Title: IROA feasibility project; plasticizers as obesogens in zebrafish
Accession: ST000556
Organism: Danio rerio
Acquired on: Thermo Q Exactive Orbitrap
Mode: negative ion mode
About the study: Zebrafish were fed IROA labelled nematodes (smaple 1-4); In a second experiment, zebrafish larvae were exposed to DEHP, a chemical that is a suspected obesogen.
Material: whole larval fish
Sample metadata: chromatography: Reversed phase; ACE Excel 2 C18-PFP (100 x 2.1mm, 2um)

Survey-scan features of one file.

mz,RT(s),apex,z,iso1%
310.930,656,5.9e4,-,-
154.991,656,2.5e4,-,-
232.915,656,2.2e4,-,-
397.221,658,1.3e5,1,21
112.989,658,6.3e4,-,-
197.963,658,3.2e4,-,-
365.210,658,2.9e4,1,22
271.192,658,5.4e4,1,14
465.208,658,2.2e4,-,-
92.007,658,8.5e4,-,-
301.166,659,4.0e4,1,18
304.914,659,2.9e4,-,-
269.139,659,2.0e4,1,14
128.959,659,1.9e4,-,-
119.947,660,3.8e4,-,-
329.177,660,4.3e4,1,18
361.140,660,3.4e4,-,-
251.126,660,4.6e4,1,12
213.149,661,2.0e4,-,-
378.919,662,4.1e4,1,7
431.229,662,2.4e4,1,27
104.954,662,6.8e4,-,-
180.030,662,2.0e4,-,-
85.004,663,1.4e5,-,-
152.035,663,2.9e4,-,-
83.024,664,7.7e4,-,-
293.139,664,3.4e4,1,20
450.278,665,3.1e4,-,-
127.015,665,2.1e4,-,-
397.221,665,1.3e5,1,20
129.976,665,9.1e4,-,-
365.210,665,3.1e4,1,23
465.208,665,2.0e4,1,13
439.247,665,3.0e4,1,26
449.277,665,1.1e5,-,-
241.145,666,2.9e4,1,18
256.191,666,2.5e4,1,9
299.186,666,2.4e4,1,20
85.004,666,1.3e5,-,-
93.007,666,3.8e4,-,-
403.270,666,3.0e4,1,29
215.164,667,5.0e4,1,11
92.007,667,7.8e4,-,-
179.071,667,6.0e4,-,-
180.079,667,5.4e4,-,-
213.149,668,1.2e5,1,14
89.024,668,2.6e4,-,-
92.007,668,8.0e4,-,-
307.130,669,5.6e4,1,21
190.051,669,2.7e4,1,8
446.906,669,2.2e4,-,-
112.998,669,6.5e4,-,-
240.059,670,1.3e5,-,-
223.028,670,8.1e4,-,-
241.055,670,7.4e4,1,11
140.986,670,6.8e4,-,-
285.065,670,4.1e4,1,21
275.037,670,2.5e4,1,20
109.041,670,2.3e4,-,-
96.960,670,4.1e4,-,-
112.989,671,6.5e4,-,-
301.166,671,4.0e4,1,20
265.143,671,2.2e4,-,-
92.007,671,8.2e4,-,-
356.132,671,6.4e4,1,13
139.999,671,3.0e4,-,-
215.019,671,2.9e4,-,-
112.979,671,2.0e4,-,-
281.002,671,3.2e4,-,-
92.007,672,8.4e4,-,-
197.021,672,4.3e4,-,-
237.075,673,8.5e4,1,13
125.097,673,5.3e4,1,6
300.190,673,2.0e4,-,-
211.134,673,3.8e4,1,8
353.233,674,3.9e4,1,26
299.186,674,8.7e4,-,-
351.217,675,6.7e4,1,23
452.921,675,2.7e4,-,-
227.129,677,1.0e5,1,13
316.947,678,8.2e4,-,-
287.186,678,3.5e4,1,19
171.066,678,1.4e5,1,9
92.007,678,8.1e4,-,-
356.132,678,5.7e4,1,19
199.097,678,4.0e4,1,7
447.135,679,2.1e4,1,25
238.931,679,3.7e4,-,-
188.951,680,1.5e5,1,9
146.939,680,1.0e5,-,-
187.134,680,4.0e4,1,13
144.962,680,3.5e4,-,-
256.939,680,3.0e4,1,9
85.004,680,1.4e5,-,-
135.971,680,4.5e4,-,-
306.918,680,3.4e4,-,-
170.944,681,2.7e4,-,-
221.082,681,8.3e4,1,15
248.960,682,1.4e5,-,-
243.160,682,2.0e4,-,-
90.998,682,2.7e4,-,-
185.118,682,2.2e4,1,9
112.979,682,2.0e4,-,-
384.936,682,3.9e4,-,-
343.261,682,2.6e4,1,22
146.966,683,4.0e4,-,-
152.035,683,3.1e4,-,-
112.989,684,5.9e4,-,-
120.057,684,2.8e4,-,-
130.041,684,2.4e4,-,-
239.129,684,2.3e4,-,-
85.004,684,1.5e5,-,-
468.087,684,4.9e4,-,-
390.069,684,3.0e4,-,-
160.842,684,5.6e4,-,-
462.072,684,5.6e4,-,-
271.192,684,2.6e4,-,-
293.139,685,6.6e4,-,-
619.220,685,1.3e5,1,38
310.128,685,5.8e4,-,-
146.061,685,2.8e4,-,-
191.124,685,2.3e4,-,-
324.078,685,1.3e5,-,-
189.783,685,1.1e5,-,-
264.571,685,8.8e4,-,-
164.072,685,3.0e4,-,-
263.671,686,6.0e4,-,-
360.110,686,3.0e4,-,-
832.334,686,1.0e5,1,28
118.066,686,7.2e4,-,-
384.082,686,6.4e4,-,-
323.085,686,6.1e4,-,-
98.995,686,6.0e4,-,-
103.055,686,2.1e4,-,-
189.774,686,1.5e5,-,-
349.102,686,1.4e5,-,-
613.207,686,8.9e4,-,-
222.085,686,6.6e4,-,-
348.167,686,6.6e4,-,-
348.086,686,2.2e4,-,-
92.007,686,1.1e5,-,-
162.839,686,5.7e4,-,-
658.233,687,6.2e4,-,-
871.347,687,2.9e4,-,-
916.371,687,9.0e4,1,56
287.185,687,6.1e4,-,-
215.010,687,6.1e4,-,-
185.071,687,2.0e4,-,-
401.112,687,1.5e5,-,-
388.112,687,1.0e5,-,-
100.003,687,8.1e4,-,-
229.423,687,5.0e4,-,-
303.684,687,4.6e4,-,-
955.383,687,1.2e5,1,55
349.141,687,8.8e4,-,-
116.050,688,4.1e4,-,-
387.098,688,2.6e4,-,-
341.109,688,9.8e4,-,-
697.246,688,8.3e4,1,33
423.094,688,4.1e4,-,-
187.059,688,4.0e4,-,-
691.227,688,3.4e4,-,-
449.065,688,2.8e4,-,-
402.117,688,2.4e4,-,-
92.025,688,1.0e5,-,-
363.091,688,8.8e4,1,28
130.066,688,7.8e4,-,-
399.123,688,5.2e4,-,-
501.078,688,4.7e4,-,-
340.114,688,3.1e4,-,-
389.115,688,2.1e4,-,-
429.081,689,2.9e4,-,-
82.971,689,2.0e4,-,-
197.060,689,4.9e4,-,-
507.095,689,4.5e4,1,30
155.108,689,2.9e4,-,-
89.024,689,2.7e4,-,-
293.139,689,2.3e4,-,-
127.015,689,2.1e4,-,-
176.936,689,2.0e4,-,-
575.086,689,2.0e4,-,-
83.024,689,7.4e4,-,-
237.117,689,2.5e4,-,-
294.985,690,1.9e4,-,-
87.008,690,2.9e4,-,-
422.279,690,2.0e4,1,15
362.970,691,3.6e4,-,-
318.979,691,2.8e4,-,-
183.103,691,2.0e4,-,-
248.980,691,6.0e4,-,-
265.143,691,3.7e4,1,12
249.113,691,2.6e4,1,20
242.943,692,1.5e5,-,-
310.930,692,4.6e4,-,-
178.949,692,3.1e4,-,-
164.927,692,9.0e4,-,-
158.979,692,6.0e4,-,-
211.134,692,3.3e4,1,9
378.919,693,3.5e4,1,8
221.118,693,2.2e4,1,11
331.248,693,2.9e4,1,18
166.924,694,2.8e4,-,-
83.024,694,8.0e4,1,3
109.041,694,2.6e4,-,-
387.286,694,7.1e4,1,24
313.144,694,2.3e4,1,19
446.906,695,2.0e4,-,-
112.989,696,6.0e4,-,-
90.998,696,2.5e4,-,-
343.225,696,2.0e4,1,26
93.008,696,3.7e4,-,-
146.961,696,6.1e4,-,-
270.208,696,4.3e4,1,15
179.071,697,1.0e5,1,9
257.176,697,7.2e4,1,17
164.957,697,4.5e4,-,-
87.008,697,3.1e4,-,-
165.056,698,3.2e4,-,-
313.202,698,2.1e4,-,-
207.102,699,2.6e4,1,10
251.092,699,5.1e4,-,-
331.238,699,3.1e4,-,-
91.030,699,2.1e4,-,-
252.100,699,2.0e4,-,-
500.277,699,7.1e4,1,31
285.206,699,3.5e4,-,-
255.160,699,2.4e4,1,11
112.979,699,2.2e4,-,-
253.144,700,1.5e5,1,15
237.113,700,2.6e4,1,12
365.210,700,2.4e4,1,9
465.209,700,2.0e4,-,-
397.221,700,9.7e4,1,25
227.165,700,4.1e4,1,18
377.232,701,1.6e5,1,26
91.030,701,2.0e4,-,-
223.134,701,5.0e4,1,13
93.008,701,3.5e4,-,-
85.004,701,1.5e5,-,-
353.233,701,5.5e4,1,26
104.954,702,7.1e4,-,-
331.248,703,3.8e4,1,26
349.202,703,2.1e4,1,28
196.025,704,3.5e4,-,-
453.177,705,9.7e4,1,24
90.998,705,2.7e4,-,-
92.007,706,7.9e4,-,-
311.185,707,9.2e4,1,21
193.087,707,7.8e4,1,13
93.008,708,3.4e4,-,-
313.165,709,3.2e4,1,18
253.181,709,2.5e4,-,-
325.202,709,3.7e4,1,21
237.150,711,2.1e4,-,-
236.141,711,2.0e4,-,-
85.004,711,1.4e5,-,-
241.145,711,2.3e4,-,-
207.139,712,8.7e4,1,14
347.161,712,7.6e4,1,25
201.992,712,5.6e4,1,10
273.087,712,4.1e4,1,15
476.278,713,2.7e4,1,27
93.008,713,3.4e4,-,-
112.979,713,2.1e4,-,-
331.248,714,4.5e4,1,17
329.196,714,1.9e4,-,-
307.156,714,3.3e4,1,21
128.959,715,2.1e4,-,-
112.989,715,5.7e4,-,-
305.081,716,2.6e4,1,23
117.019,717,2.6e4,-,-
314.161,717,4.0e4,-,-
240.088,717,2.8e4,-,-
197.082,717,2.0e4,-,-
368.975,718,6.0e4,-,-
453.177,718,2.2e4,1,26
112.989,719,5.2e4,-,-
231.931,719,2.2e4,1,22
85.004,721,1.4e5,-,-
183.103,721,2.7e4,1,10
377.159,721,2.6e4,1,24
279.157,721,2.2e4,-,-
257.176,721,1.5e5,1,15
412.966,721,5.6e4,1,10
253.144,721,2.2e4,-,-
201.150,721,2.0e4,-,-
112.998,723,6.1e4,-,-
90.998,723,2.6e4,-,-
213.056,724,2.7e4,-,-
166.051,724,2.0e4,-,-
191.108,725,3.6e4,1,13
92.007,725,7.9e4,-,-
279.160,725,4.4e4,1,16
112.998,726,6.2e4,-,-
177.092,726,4.7e4,-,-
211.134,726,2.0e4,1,22
92.007,727,8.4e4,-,-
236.141,727,8.2e4,1,14
93.008,727,3.7e4,-,-
199.133,727,2.1e4,-,-
236.105,727,9.6e4,1,13
221.154,727,7.9e4,1,14
112.989,727,6.3e4,-,-
351.133,727,3.0e4,1,27
273.207,727,4.6e4,1,15
329.153,727,4.4e4,1,24
429.151,727,4.2e4,1,21
220.146,727,4.1e4,-,-
395.243,728,5.5e4,1,26
431.220,728,2.0e4,1,13
112.979,730,2.1e4,-,-
169.124,730,3.5e4,1,16
377.159,731,5.6e4,1,20
91.030,731,2.4e4,-,-
307.156,733,3.8e4,1,21
85.004,733,1.5e5,-,-
346.974,734,5.2e4,-,-
243.196,734,6.3e4,1,14
89.024,735,2.4e4,-,-
85.004,735,1.5e5,-,-
283.191,735,4.7e4,1,27
92.928,736,2.0e4,-,-
435.296,736,2.8e4,1,29
287.222,737,3.4e4,1,21
93.008,737,3.4e4,-,-
524.280,738,3.9e4,1,28
92.007,738,8.1e4,-,-
355.177,739,2.3e4,1,13
104.954,739,6.9e4,-,-
85.004,740,1.4e5,-,-
343.213,740,5.3e4,1,20
435.296,741,1.1e5,1,24
425.266,741,2.8e4,1,25
313.239,741,3.3e4,1,22
307.155,741,2.3e4,1,12
85.004,742,1.4e5,-,-
588.332,743,7.6e4,1,31
309.170,743,1.1e5,-,-
500.276,743,1.5e5,1,31
91.030,744,2.3e4,-,-
112.989,744,5.5e4,-,-
431.182,744,2.3e4,1,24
85.004,745,1.4e5,1,4
92.007,745,8.1e4,-,-
93.008,745,3.5e4,-,-
277.181,745,4.9e4,1,20
287.223,745,3.6e4,1,17
310.175,745,2.0e4,-,-
476.277,746,4.8e4,1,28
197.963,746,4.1e4,-,-
341.234,748,5.1e4,-,-
285.206,749,8.0e4,1,19
93.008,749,3.1e4,-,-
146.966,749,7.3e4,-,-
112.979,750,1.9e4,-,-
271.192,750,7.7e4,1,20
564.331,751,5.9e4,1,32
377.159,751,2.4e4,1,22
333.134,751,2.5e4,1,10
315.254,752,2.8e4,1,24
92.007,752,8.6e4,-,-
785.475,752,6.8e4,1,54
297.152,752,4.1e4,-,-
437.241,753,7.8e4,1,23
92.025,753,1.3e5,-,-
91.030,753,2.6e4,-,-
488.239,754,3.6e4,1,28
85.004,754,1.4e5,-,-
586.314,755,4.6e4,1,33
307.115,757,7.9e4,1,18
324.106,757,2.7e4,1,21
195.139,757,4.5e4,1,16
255.197,758,1.4e5,1,17
112.998,759,6.2e4,-,-
91.030,759,2.5e4,-,-
90.998,759,2.4e4,-,-
301.097,759,3.2e4,1,9
171.139,759,7.4e4,1,12
112.979,760,2.2e4,-,-
215.165,761,2.0e4,1,9
379.175,761,2.6e4,1,25
333.206,762,2.4e4,1,32
329.233,762,5.1e4,1,21
297.152,762,4.0e4,-,-
315.254,763,1.3e5,1,21
588.332,763,2.4e4,1,35
90.998,764,2.5e4,-,-
239.129,764,6.7e4,1,17
92.025,765,1.2e5,-,-
85.004,765,1.5e5,-,-
497.138,766,2.6e4,-,-
329.153,766,5.5e4,1,23
351.133,766,5.1e4,1,21
378.155,766,2.9e4,1,26
429.151,766,6.7e4,1,20
91.030,766,2.7e4,-,-
193.159,766,2.2e4,-,-
90.998,766,2.2e4,-,-
112.998,767,6.3e4,-,-
383.241,767,3.2e4,1,15
